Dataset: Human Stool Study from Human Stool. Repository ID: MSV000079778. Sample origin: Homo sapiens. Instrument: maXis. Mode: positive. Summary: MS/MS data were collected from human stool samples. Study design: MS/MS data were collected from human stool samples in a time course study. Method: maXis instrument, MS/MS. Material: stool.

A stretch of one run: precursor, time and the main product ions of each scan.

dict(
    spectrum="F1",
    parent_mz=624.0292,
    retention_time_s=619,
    peak_mz=np.array([287.947, 289.941, 290.926, 291.938, 331.953, 351.961, 393.970, 394.974, 395.967, 411.979, 413.976, 415.972, 455.985, 475.992, 477.989, 478.988, 540.005, 541.006, 558.015, 559.015, 622.029, 622.170, 624.031]),
    h=np.array([13, 15, 17, 13, 11, 22, 50, 11, 11, 11, 13, 25, 37, 46, 63, 15, 135, 19, 59, 11, 999, 10, 21])
)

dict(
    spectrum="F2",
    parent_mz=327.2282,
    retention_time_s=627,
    peak_mz=np.array([95.086, 105.071, 115.965, 125.099, 128.986, 129.063, 143.979, 152.984, 161.008, 171.032, 173.052, 175.147, 176.106, 180.093, 184.207, 186.223, 194.955, 202.971, 205.009, 205.058, 231.007, 232.129, 233.030, 234.002, 239.135, 284.291, 285.281, 327.229]),
    h=np.array([150, 153, 165, 140, 165, 143, 160, 150, 145, 160, 153, 148, 138, 163, 158, 190, 135, 138, 153, 148, 155, 178, 150, 168, 160, 153, 273, 999])
)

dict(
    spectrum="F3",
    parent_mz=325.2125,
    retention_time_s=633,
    peak_mz=np.array([108.082, 111.120, 115.963, 119.084, 121.101, 126.987, 136.093, 147.081, 172.992, 180.980, 181.007, 183.018, 184.778, 187.049, 187.150, 190.883, 202.996, 215.882, 218.825, 231.119, 235.027, 266.222, 280.129, 285.148, 285.287, 303.285, 323.220, 325.214]),
    h=np.array([101, 101, 92, 99, 94, 92, 101, 114, 122, 92, 92, 104, 96, 141, 120, 101, 110, 101, 109, 101, 99, 94, 99, 96, 96, 169, 104, 999])
)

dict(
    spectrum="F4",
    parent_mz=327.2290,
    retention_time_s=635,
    peak_mz=np.array([107.087, 123.122, 133.098, 149.021, 152.992, 156.984, 157.045, 160.968, 175.126, 179.145, 183.117, 189.012, 193.031, 193.974, 201.188, 203.067, 204.003, 214.991, 222.955, 224.206, 225.058, 227.021, 233.898, 239.882, 240.289, 255.034, 325.214, 327.228]),
    h=np.array([59, 52, 52, 108, 91, 63, 52, 88, 57, 51, 81, 51, 54, 56, 50, 56, 51, 62, 78, 51, 55, 52, 55, 58, 54, 63, 290, 999])
)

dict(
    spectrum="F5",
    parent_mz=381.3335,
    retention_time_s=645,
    peak_mz=np.array([97.105, 107.049, 111.118, 131.004, 135.119, 162.947, 181.052, 186.221, 189.004, 189.162, 200.999, 213.052, 214.096, 214.250, 219.119, 233.224, 259.212, 289.281, 292.849, 303.260, 321.307, 325.184, 325.222, 331.256, 337.110, 355.223, 375.237, 381.335]),
    h=np.array([593, 563, 488, 533, 458, 451, 458, 473, 691, 443, 451, 571, 466, 721, 488, 503, 826, 496, 518, 451, 458, 511, 451, 466, 999, 466, 593, 608])
)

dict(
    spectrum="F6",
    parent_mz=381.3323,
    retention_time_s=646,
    peak_mz=np.array([97.044, 133.998, 159.985, 163.977, 184.179, 186.218, 199.115, 203.013, 213.090, 214.252, 226.160, 240.079, 241.100, 251.062, 253.088, 254.177, 261.187, 270.109, 273.199, 275.203, 295.149, 297.253, 326.821, 339.189, 340.754, 341.248, 343.219, 381.334]),
    h=np.array([572, 606, 580, 563, 580, 546, 555, 589, 546, 999, 734, 555, 615, 598, 529, 580, 563, 563, 649, 538, 563, 563, 615, 751, 546, 845, 580, 948])
)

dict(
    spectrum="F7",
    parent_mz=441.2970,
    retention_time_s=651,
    peak_mz=np.array([111.118, 140.073, 151.985, 167.988, 168.039, 171.001, 173.022, 174.995, 185.011, 196.167, 199.074, 220.053, 229.042, 240.240, 250.118, 261.959, 267.294, 282.179, 291.252, 295.160, 299.154, 313.140, 326.215, 346.185, 395.396, 399.250, 439.495, 441.297]),
    h=np.array([184, 202, 216, 187, 213, 225, 193, 196, 187, 187, 470, 225, 225, 202, 205, 205, 219, 205, 187, 234, 196, 199, 196, 228, 228, 237, 216, 999])
)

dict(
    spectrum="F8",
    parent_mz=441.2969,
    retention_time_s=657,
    peak_mz=np.array([86.038, 149.131, 159.087, 162.140, 165.041, 165.163, 171.042, 172.999, 173.068, 199.075, 219.195, 255.129, 301.122, 301.180, 315.156, 315.186, 316.172, 356.209, 360.242, 364.761, 394.409, 395.405, 421.359, 438.493, 439.311, 439.341, 439.505, 441.294]),
    h=np.array([107, 105, 83, 83, 85, 86, 86, 90, 90, 85, 85, 93, 86, 142, 238, 86, 116, 86, 87, 102, 111, 97, 100, 85, 118, 102, 126, 999])
)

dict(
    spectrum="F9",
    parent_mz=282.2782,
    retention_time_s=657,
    peak_mz=np.array([97.107, 103.076, 106.066, 107.085, 109.102, 115.964, 133.066, 133.101, 134.095, 149.136, 174.861, 177.137, 190.876, 192.875, 194.108, 197.095, 210.882, 220.872, 225.170, 228.890, 230.869, 233.900, 235.882, 238.879, 251.911, 256.884, 261.891, 279.913]),
    h=np.array([404, 488, 443, 623, 595, 584, 432, 415, 505, 561, 943, 471, 483, 999, 500, 533, 746, 556, 455, 870, 432, 505, 438, 421, 460, 517, 404, 477])
)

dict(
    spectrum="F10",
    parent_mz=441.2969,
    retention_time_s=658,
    peak_mz=np.array([98.989, 107.049, 127.986, 137.134, 148.017, 158.961, 161.026, 176.982, 252.077, 273.245, 282.105, 315.154, 317.173, 357.286, 360.223, 372.155, 373.337, 376.154, 379.221, 394.404, 395.414, 398.362, 412.191, 422.947, 438.512, 439.228, 439.379, 441.294]),
    h=np.array([120, 118, 98, 106, 114, 118, 93, 103, 98, 93, 101, 224, 107, 93, 101, 101, 95, 125, 95, 160, 100, 114, 109, 140, 101, 96, 126, 999])
)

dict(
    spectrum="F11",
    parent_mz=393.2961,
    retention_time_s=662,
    peak_mz=np.array([118.980, 120.086, 131.002, 141.023, 149.023, 150.029, 151.036, 151.153, 153.020, 154.999, 157.016, 159.011, 159.034, 167.040, 173.009, 174.992, 177.004, 184.985, 189.009, 199.024, 281.221, 307.164, 311.162, 313.160, 331.179, 349.228, 354.368, 393.291]),
    h=np.array([56, 58, 66, 63, 999, 191, 81, 63, 64, 85, 79, 107, 63, 81, 104, 129, 95, 89, 100, 113, 63, 60, 88, 79, 77, 56, 75, 152])
)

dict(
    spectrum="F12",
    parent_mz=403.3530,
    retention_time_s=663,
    peak_mz=np.array([68.971, 105.951, 107.091, 115.965, 126.960, 137.132, 149.943, 180.980, 184.068, 205.083, 209.016, 229.927, 245.185, 257.136, 271.205, 279.923, 309.193, 311.811, 315.289, 331.960, 359.171, 360.329, 375.013, 375.957, 384.056, 395.957, 399.716, 403.355]),
    h=np.array([148, 140, 185, 180, 121, 153, 121, 170, 129, 235, 129, 136, 134, 123, 142, 121, 131, 144, 136, 123, 153, 165, 165, 244, 125, 138, 142, 999])
)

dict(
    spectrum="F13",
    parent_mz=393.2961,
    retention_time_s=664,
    peak_mz=np.array([98.975, 116.971, 116.984, 131.085, 143.000, 145.015, 149.023, 150.027, 157.012, 158.994, 167.018, 167.036, 173.012, 174.987, 175.023, 184.986, 185.008, 186.983, 187.027, 189.002, 191.019, 203.023, 209.084, 217.034, 267.086, 313.166, 331.169, 393.295]),
    h=np.array([64, 48, 71, 50, 93, 72, 999, 145, 50, 82, 85, 67, 190, 171, 58, 65, 87, 77, 77, 75, 53, 73, 143, 59, 61, 58, 48, 152])
)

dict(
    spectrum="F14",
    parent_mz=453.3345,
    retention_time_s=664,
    peak_mz=np.array([98.979, 121.099, 131.983, 143.001, 154.023, 170.977, 172.973, 185.011, 186.018, 187.036, 188.037, 188.997, 200.009, 205.046, 213.043, 219.019, 228.068, 234.160, 236.896, 301.142, 366.726, 389.230, 407.238, 413.265, 414.267, 422.720, 451.236, 453.340]),
    h=np.array([86, 76, 77, 104, 72, 121, 77, 289, 94, 999, 104, 94, 122, 136, 168, 74, 79, 78, 76, 130, 77, 82, 82, 262, 120, 109, 82, 102])
)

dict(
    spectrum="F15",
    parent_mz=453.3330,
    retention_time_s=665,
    peak_mz=np.array([108.090, 121.013, 136.121, 150.036, 155.034, 159.017, 165.018, 167.035, 171.937, 173.007, 187.009, 187.037, 196.137, 199.158, 203.016, 205.018, 208.956, 218.067, 227.093, 233.191, 245.073, 294.119, 301.135, 306.776, 316.299, 413.268, 414.279, 453.340]),
    h=np.array([116, 111, 99, 108, 111, 94, 104, 145, 102, 129, 148, 999, 114, 97, 102, 97, 97, 99, 129, 97, 120, 104, 154, 107, 151, 330, 110, 230])
)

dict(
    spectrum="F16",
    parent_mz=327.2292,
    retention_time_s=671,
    peak_mz=np.array([98.963, 116.969, 118.967, 148.041, 173.013, 177.139, 192.872, 194.869, 205.853, 210.883, 212.902, 215.241, 215.890, 217.879, 220.864, 228.890, 230.896, 230.947, 233.900, 234.899, 234.955, 235.894, 236.893, 243.885, 251.908, 256.265, 261.905, 327.227]),
    h=np.array([165, 162, 127, 104, 99, 99, 107, 205, 104, 302, 124, 98, 148, 118, 180, 244, 115, 99, 324, 189, 98, 176, 101, 206, 99, 98, 170, 999])
)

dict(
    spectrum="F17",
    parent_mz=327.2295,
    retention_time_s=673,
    peak_mz=np.array([115.965, 152.998, 165.977, 192.874, 194.868, 200.965, 210.116, 210.885, 212.882, 215.891, 217.885, 220.867, 221.116, 222.860, 225.879, 228.894, 230.138, 230.935, 233.903, 235.897, 236.898, 238.877, 243.885, 251.915, 270.034, 297.154, 321.083, 327.228]),
    h=np.array([158, 80, 86, 122, 125, 91, 98, 158, 90, 170, 156, 257, 106, 112, 79, 98, 85, 89, 179, 106, 88, 217, 84, 114, 80, 91, 93, 999])
)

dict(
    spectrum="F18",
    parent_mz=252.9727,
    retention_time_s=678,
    peak_mz=np.array([98.977, 109.099, 112.988, 114.956, 115.964, 117.960, 119.956, 120.952, 133.978, 134.973, 135.968, 136.979, 145.069, 155.988, 157.020, 158.070, 160.973, 162.104, 167.862, 179.015, 197.087, 199.883, 203.883, 210.233, 226.908, 228.053, 230.174, 235.028]),
    h=np.array([110, 95, 97, 109, 885, 999, 274, 107, 184, 95, 144, 97, 97, 99, 130, 92, 100, 117, 95, 104, 99, 104, 150, 95, 112, 100, 104, 110])
)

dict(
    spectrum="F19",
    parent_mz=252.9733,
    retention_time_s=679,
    peak_mz=np.array([98.961, 115.964, 115.985, 117.960, 118.965, 119.955, 122.976, 133.978, 142.978, 143.091, 145.971, 162.964, 170.105, 170.914, 174.990, 178.975, 184.884, 184.932, 189.879, 197.045, 200.861, 203.867, 205.878, 211.062, 219.007, 225.897, 245.896, 247.973]),
    h=np.array([165, 999, 123, 757, 105, 246, 105, 109, 109, 112, 105, 107, 119, 123, 110, 119, 107, 101, 194, 118, 127, 112, 101, 107, 110, 172, 118, 138])
)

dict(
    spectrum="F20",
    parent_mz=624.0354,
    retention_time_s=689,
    peak_mz=np.array([125.992, 248.981, 269.939, 274.931, 285.951, 287.948, 331.952, 349.962, 351.962, 352.957, 353.956, 373.962, 393.968, 394.967, 413.976, 415.971, 455.990, 457.988, 475.997, 477.992, 478.983, 540.006, 558.015, 622.029, 624.035]),
    h=np.array([16, 11, 11, 13, 11, 14, 23, 14, 20, 16, 14, 11, 45, 16, 27, 24, 26, 23, 44, 69, 11, 141, 40, 999, 26])
)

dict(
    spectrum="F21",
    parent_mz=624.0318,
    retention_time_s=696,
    peak_mz=np.array([125.993, 289.943, 290.928, 291.938, 329.957, 331.952, 351.962, 354.951, 373.966, 393.970, 411.981, 413.976, 415.971, 455.985, 457.986, 475.991, 477.988, 478.985, 540.005, 541.004, 558.017, 622.029, 624.033]),
    h=np.array([10, 25, 11, 21, 13, 43, 21, 12, 10, 38, 15, 25, 47, 38, 18, 44, 77, 11, 165, 23, 45, 999, 24])
)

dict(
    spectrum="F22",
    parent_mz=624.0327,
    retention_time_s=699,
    peak_mz=np.array([123.994, 247.934, 248.981, 287.957, 290.015, 309.952, 311.949, 331.953, 351.959, 373.966, 393.969, 395.967, 413.973, 415.973, 416.956, 455.994, 475.992, 476.995, 477.989, 478.987, 540.007, 541.010, 558.012, 559.021, 622.030, 624.029]),
    h=np.array([10, 16, 14, 13, 14, 10, 11, 38, 17, 14, 39, 18, 20, 33, 13, 37, 48, 10, 59, 12, 120, 21, 63, 12, 999, 36])
)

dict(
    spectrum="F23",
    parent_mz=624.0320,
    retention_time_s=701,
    peak_mz=np.array([125.995, 267.942, 270.916, 274.932, 289.939, 309.945, 329.959, 331.953, 332.950, 333.945, 351.962, 353.955, 393.970, 413.977, 415.972, 455.985, 457.983, 475.991, 477.988, 540.005, 541.006, 558.021, 622.030, 624.033]),
    h=np.array([15, 12, 10, 14, 21, 16, 10, 35, 12, 21, 13, 14, 34, 29, 29, 34, 22, 47, 46, 125, 23, 76, 999, 36])
)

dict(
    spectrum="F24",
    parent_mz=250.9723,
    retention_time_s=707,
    peak_mz=np.array([90.906, 91.056, 97.992, 107.933, 113.965, 115.960, 117.964, 119.927, 128.975, 129.165, 133.970, 135.903, 136.007, 150.879, 152.989, 167.862, 170.918, 173.123, 185.046, 185.866, 193.938, 195.122, 201.041, 203.885, 207.885, 216.909, 218.111, 232.020]),
    h=np.array([69, 66, 162, 61, 94, 999, 70, 87, 75, 89, 292, 60, 67, 80, 60, 66, 87, 89, 62, 63, 75, 64, 61, 66, 86, 65, 73, 67])
)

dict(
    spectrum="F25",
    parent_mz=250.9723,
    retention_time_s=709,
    peak_mz=np.array([90.906, 99.988, 108.073, 108.993, 113.964, 115.960, 116.963, 117.959, 131.976, 133.109, 133.971, 136.939, 140.990, 153.922, 154.979, 159.074, 164.928, 165.000, 165.023, 170.953, 173.044, 174.900, 184.908, 193.122, 207.951, 214.017, 227.873, 229.879]),
    h=np.array([114, 77, 73, 112, 303, 999, 120, 164, 169, 99, 732, 72, 72, 91, 81, 88, 148, 79, 79, 74, 73, 165, 89, 84, 87, 73, 79, 80])
)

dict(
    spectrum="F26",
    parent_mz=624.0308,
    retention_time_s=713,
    peak_mz=np.array([287.945, 289.942, 311.946, 329.953, 331.953, 353.952, 373.964, 393.968, 395.964, 413.975, 415.971, 455.985, 457.981, 475.995, 477.987, 540.004, 541.003, 558.016, 622.029, 624.030]),
    h=np.array([10, 10, 11, 11, 27, 15, 11, 33, 10, 13, 14, 27, 17, 34, 65, 142, 23, 53, 999, 24])
)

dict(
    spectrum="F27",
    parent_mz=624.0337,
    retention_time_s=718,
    peak_mz=np.array([204.975, 311.946, 329.955, 331.951, 333.949, 351.962, 353.949, 393.968, 395.965, 413.974, 415.969, 455.986, 457.983, 475.993, 477.988, 540.005, 541.004, 558.016, 622.028, 624.033]),
    h=np.array([10, 10, 15, 24, 11, 15, 10, 28, 11, 29, 22, 41, 10, 42, 60, 154, 11, 43, 999, 38])
)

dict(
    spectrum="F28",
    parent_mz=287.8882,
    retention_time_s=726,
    peak_mz=np.array([113.964, 128.872, 128.893, 131.003, 131.976, 142.156, 152.945, 156.870, 156.890, 157.873, 162.878, 171.866, 172.862, 187.877, 188.924, 190.873, 192.907, 198.898, 200.865, 206.891, 208.882, 215.894, 218.878, 222.901, 226.893, 249.769, 254.886, 264.871]),
    h=np.array([180, 308, 115, 202, 221, 124, 157, 184, 313, 119, 164, 115, 374, 124, 124, 999, 263, 135, 274, 247, 610, 140, 126, 124, 947, 122, 160, 245])
)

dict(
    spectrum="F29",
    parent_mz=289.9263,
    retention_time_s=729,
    peak_mz=np.array([115.960, 127.902, 132.969, 133.970, 136.021, 138.969, 141.959, 147.852, 148.089, 156.886, 168.986, 172.859, 177.110, 178.879, 179.022, 180.886, 185.896, 190.871, 198.901, 200.867, 201.865, 207.072, 208.882, 210.966, 220.902, 221.914, 226.889, 253.069]),
    h=np.array([999, 76, 119, 477, 65, 72, 115, 66, 154, 104, 67, 77, 71, 66, 76, 130, 75, 114, 79, 106, 79, 67, 164, 68, 98, 67, 161, 67])
)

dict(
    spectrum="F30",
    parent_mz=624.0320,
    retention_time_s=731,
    peak_mz=np.array([125.993, 204.975, 245.936, 291.937, 331.954, 351.958, 353.953, 393.972, 413.977, 415.974, 455.986, 457.980, 475.991, 477.989, 540.006, 541.006, 558.015, 559.021, 622.029, 624.030]),
    h=np.array([10, 13, 10, 11, 24, 17, 15, 25, 22, 17, 28, 24, 41, 86, 131, 26, 47, 10, 999, 25])
)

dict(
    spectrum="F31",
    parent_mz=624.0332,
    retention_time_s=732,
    peak_mz=np.array([204.971, 289.942, 331.954, 349.965, 351.961, 393.970, 395.965, 413.977, 415.975, 455.989, 475.992, 477.989, 540.006, 541.008, 558.016, 622.029, 624.033]),
    h=np.array([11, 12, 10, 11, 16, 28, 12, 25, 16, 32, 28, 58, 149, 17, 41, 999, 32])
)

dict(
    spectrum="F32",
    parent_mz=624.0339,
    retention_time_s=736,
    peak_mz=np.array([267.936, 269.940, 289.942, 291.937, 331.954, 351.960, 393.971, 413.975, 415.972, 455.986, 475.992, 477.988, 540.005, 541.008, 558.016, 622.029, 624.029]),
    h=np.array([11, 11, 13, 10, 17, 14, 29, 23, 21, 25, 30, 48, 129, 22, 38, 999, 22])
)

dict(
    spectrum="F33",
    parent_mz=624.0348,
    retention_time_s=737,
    peak_mz=np.array([248.979, 269.932, 289.941, 290.926, 331.953, 349.965, 351.959, 353.953, 373.962, 393.969, 411.979, 413.977, 415.973, 433.981, 455.986, 457.985, 475.993, 477.989, 478.990, 540.007, 540.066, 541.008, 558.016, 559.019, 622.029, 624.033]),
    h=np.array([13, 13, 15, 12, 18, 12, 27, 17, 14, 53, 14, 30, 19, 10, 58, 26, 67, 70, 15, 145, 12, 20, 69, 11, 999, 33])
)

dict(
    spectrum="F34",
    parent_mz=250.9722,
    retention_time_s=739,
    peak_mz=np.array([99.990, 113.962, 114.955, 115.960, 125.063, 131.979, 133.970, 134.929, 151.979, 154.977, 157.955, 164.926, 165.928, 168.917, 168.958, 174.900, 180.077, 193.932, 195.864, 196.109, 198.972, 205.933, 209.960, 220.970, 224.004, 224.995, 227.111, 230.944]),
    h=np.array([116, 110, 82, 999, 64, 81, 342, 69, 114, 70, 72, 70, 63, 73, 75, 64, 69, 75, 67, 80, 64, 91, 69, 69, 64, 94, 71, 83])
)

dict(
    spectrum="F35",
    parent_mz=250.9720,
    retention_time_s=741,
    peak_mz=np.array([97.994, 103.070, 113.965, 114.962, 115.961, 116.000, 116.962, 117.964, 118.993, 125.066, 129.900, 131.975, 132.963, 133.970, 134.016, 154.107, 161.968, 164.933, 179.009, 180.977, 185.931, 190.932, 193.117, 216.926, 226.952, 227.953, 232.966, 234.933]),
    h=np.array([61, 57, 87, 54, 999, 79, 115, 57, 106, 49, 50, 105, 56, 391, 51, 52, 63, 63, 52, 54, 57, 84, 50, 64, 58, 60, 51, 58])
)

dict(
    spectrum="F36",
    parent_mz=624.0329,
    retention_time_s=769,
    peak_mz=np.array([125.992, 269.937, 289.944, 290.927, 291.938, 311.947, 331.952, 351.959, 393.970, 395.967, 413.975, 415.969, 455.985, 457.983, 475.992, 477.988, 478.981, 540.006, 541.008, 558.016, 622.029, 624.029]),
    h=np.array([11, 13, 22, 14, 12, 12, 31, 22, 52, 14, 29, 25, 46, 14, 32, 50, 14, 134, 19, 53, 999, 29])
)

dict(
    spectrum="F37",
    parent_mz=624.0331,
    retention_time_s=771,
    peak_mz=np.array([125.992, 269.935, 287.947, 289.944, 290.929, 291.933, 309.949, 311.947, 331.953, 353.953, 393.969, 411.981, 413.975, 415.971, 455.985, 457.984, 475.992, 477.987, 478.989, 540.005, 541.006, 558.014, 622.029, 624.031]),
    h=np.array([12, 13, 20, 13, 14, 11, 12, 16, 18, 14, 39, 11, 26, 15, 30, 17, 30, 61, 11, 170, 31, 54, 999, 29])
)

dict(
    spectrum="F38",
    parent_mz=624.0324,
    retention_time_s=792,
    peak_mz=np.array([125.991, 269.938, 289.941, 290.924, 291.934, 309.953, 329.956, 331.954, 351.959, 352.949, 353.958, 393.968, 413.976, 415.971, 455.986, 475.992, 477.990, 540.006, 541.005, 558.015, 622.029, 624.035]),
    h=np.array([12, 12, 14, 16, 21, 11, 16, 32, 34, 11, 10, 34, 34, 30, 34, 42, 66, 141, 44, 46, 999, 31])
)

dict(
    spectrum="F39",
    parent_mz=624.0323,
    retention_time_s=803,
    peak_mz=np.array([125.992, 245.937, 269.939, 287.946, 309.952, 311.946, 331.953, 349.962, 351.960, 393.970, 413.977, 415.972, 455.987, 475.992, 477.987, 540.005, 541.008, 558.012, 622.029, 624.034]),
    h=np.array([11, 12, 16, 11, 11, 12, 26, 11, 17, 50, 28, 26, 35, 44, 77, 164, 25, 51, 999, 30])
)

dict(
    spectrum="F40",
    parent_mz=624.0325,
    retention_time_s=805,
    peak_mz=np.array([125.990, 269.935, 289.944, 290.929, 331.951, 351.960, 353.952, 373.966, 393.970, 411.981, 413.974, 415.972, 455.988, 475.992, 477.988, 540.004, 541.009, 558.017, 622.029, 624.033]),
    h=np.array([14, 16, 22, 13, 21, 25, 10, 14, 46, 13, 31, 23, 23, 36, 54, 133, 19, 51, 999, 24])
)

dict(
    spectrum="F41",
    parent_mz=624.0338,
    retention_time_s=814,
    peak_mz=np.array([269.938, 289.942, 292.925, 331.953, 333.948, 351.959, 353.954, 373.964, 393.971, 395.968, 411.979, 413.975, 414.959, 415.971, 455.989, 457.981, 475.992, 477.989, 540.006, 541.010, 558.017, 559.018, 622.029, 624.035]),
    h=np.array([22, 25, 12, 23, 10, 18, 15, 10, 49, 19, 13, 27, 10, 37, 42, 17, 36, 46, 128, 18, 51, 12, 999, 24])
)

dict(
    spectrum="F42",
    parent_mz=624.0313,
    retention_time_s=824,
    peak_mz=np.array([269.935, 290.927, 291.940, 329.958, 331.952, 351.960, 391.975, 393.970, 413.974, 415.971, 455.984, 457.982, 475.992, 477.989, 540.005, 541.008, 558.016, 622.029, 624.033]),
    h=np.array([12, 18, 12, 10, 22, 12, 11, 35, 27, 23, 25, 13, 38, 67, 131, 22, 38, 999, 40])
)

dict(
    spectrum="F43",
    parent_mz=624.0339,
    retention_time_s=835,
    peak_mz=np.array([125.993, 289.942, 291.940, 331.954, 351.958, 352.946, 373.964, 393.971, 411.980, 413.974, 415.971, 455.987, 457.982, 475.993, 477.990, 478.986, 495.988, 540.005, 541.008, 558.016, 559.021, 622.029, 624.033]),
    h=np.array([15, 21, 15, 21, 16, 11, 11, 43, 10, 27, 25, 34, 16, 52, 74, 10, 12, 163, 25, 43, 10, 999, 17])
)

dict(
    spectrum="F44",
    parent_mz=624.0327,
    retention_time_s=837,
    peak_mz=np.array([125.990, 248.989, 269.935, 289.944, 329.958, 331.953, 333.946, 351.961, 353.956, 393.971, 395.965, 413.973, 415.970, 455.985, 457.980, 475.994, 476.993, 477.988, 494.002, 540.005, 541.009, 558.016, 622.029, 624.030]),
    h=np.array([11, 12, 18, 15, 14, 36, 10, 13, 11, 45, 16, 24, 26, 40, 29, 42, 12, 56, 14, 141, 13, 61, 999, 29])
)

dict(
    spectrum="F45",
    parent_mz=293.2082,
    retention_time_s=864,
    peak_mz=np.array([95.084, 107.088, 110.106, 113.969, 115.965, 117.064, 117.960, 119.084, 119.955, 137.004, 138.972, 151.075, 156.861, 164.854, 170.110, 175.105, 176.995, 185.097, 186.010, 207.035, 213.041, 215.176, 216.938, 222.136, 229.957, 233.192, 237.132, 258.211]),
    h=np.array([175, 263, 151, 140, 999, 156, 182, 168, 154, 142, 161, 161, 140, 175, 140, 142, 245, 161, 151, 151, 212, 142, 161, 163, 324, 158, 144, 186])
)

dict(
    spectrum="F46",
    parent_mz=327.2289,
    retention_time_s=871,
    peak_mz=np.array([112.990, 114.983, 118.945, 133.996, 147.121, 147.978, 154.016, 156.983, 165.111, 174.992, 197.129, 211.064, 214.893, 217.131, 232.866, 232.966, 234.833, 235.958, 244.936, 258.883, 280.175, 281.144, 285.128, 301.070, 311.313, 325.166, 325.210, 327.230]),
    h=np.array([117, 130, 105, 154, 100, 113, 102, 109, 107, 157, 100, 120, 135, 107, 100, 102, 115, 111, 105, 109, 128, 128, 109, 131, 104, 124, 625, 999])
)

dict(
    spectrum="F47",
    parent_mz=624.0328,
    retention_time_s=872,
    peak_mz=np.array([125.991, 269.941, 289.941, 290.927, 329.958, 331.956, 351.959, 353.953, 373.967, 393.970, 413.973, 415.971, 455.986, 457.980, 475.995, 477.987, 494.007, 540.005, 541.008, 558.013, 559.018, 622.028, 622.173, 624.033]),
    h=np.array([10, 11, 17, 13, 13, 20, 14, 13, 12, 34, 17, 32, 27, 11, 40, 62, 12, 136, 21, 50, 12, 999, 12, 30])
)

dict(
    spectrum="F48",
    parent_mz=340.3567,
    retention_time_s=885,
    peak_mz=np.array([102.092, 116.107, 116.993, 145.896, 147.118, 151.084, 156.179, 175.988, 179.137, 186.186, 189.006, 191.185, 218.199, 219.929, 229.054, 229.255, 235.104, 238.165, 244.013, 249.214, 253.920, 261.184, 272.103, 279.075, 301.142, 301.188, 338.338, 340.355]),
    h=np.array([242, 230, 107, 121, 121, 114, 114, 121, 105, 99, 110, 136, 129, 112, 99, 127, 134, 110, 103, 99, 112, 121, 108, 99, 99, 110, 230, 999])
)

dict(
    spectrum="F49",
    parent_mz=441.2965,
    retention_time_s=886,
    peak_mz=np.array([98.983, 104.045, 121.101, 133.082, 140.978, 149.042, 170.993, 183.029, 195.063, 199.074, 241.245, 281.120, 292.971, 315.156, 328.225, 342.971, 343.166, 356.933, 383.203, 384.121, 417.243, 423.155, 438.408, 438.505, 439.333, 439.374, 439.419, 441.297]),
    h=np.array([160, 93, 107, 98, 93, 93, 142, 92, 166, 256, 93, 91, 95, 156, 121, 98, 95, 105, 91, 91, 91, 91, 102, 99, 124, 113, 92, 999])
)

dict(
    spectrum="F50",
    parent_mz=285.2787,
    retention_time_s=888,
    peak_mz=np.array([119.086, 121.104, 131.086, 134.095, 135.040, 135.115, 149.133, 157.102, 159.083, 161.094, 161.130, 163.116, 170.110, 185.132, 187.108, 189.127, 192.875, 194.104, 197.130, 199.147, 201.168, 202.861, 215.890, 226.166, 228.894, 243.174, 262.889, 269.228]),
    h=np.array([769, 740, 570, 493, 599, 999, 576, 535, 611, 599, 588, 541, 834, 717, 828, 999, 658, 599, 552, 640, 852, 599, 834, 511, 652, 752, 517, 511])
)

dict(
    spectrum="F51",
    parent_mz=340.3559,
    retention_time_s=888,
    peak_mz=np.array([61.988, 97.062, 100.125, 102.094, 104.984, 119.049, 125.048, 126.980, 127.054, 139.108, 158.153, 173.133, 176.001, 214.218, 229.135, 248.182, 249.101, 263.838, 280.202, 280.255, 284.292, 296.332, 299.313, 301.188, 314.146, 314.333, 321.285, 340.355]),
    h=np.array([108, 102, 115, 108, 102, 190, 105, 107, 113, 97, 103, 110, 127, 197, 98, 103, 117, 135, 128, 107, 105, 105, 113, 107, 103, 117, 105, 999])
)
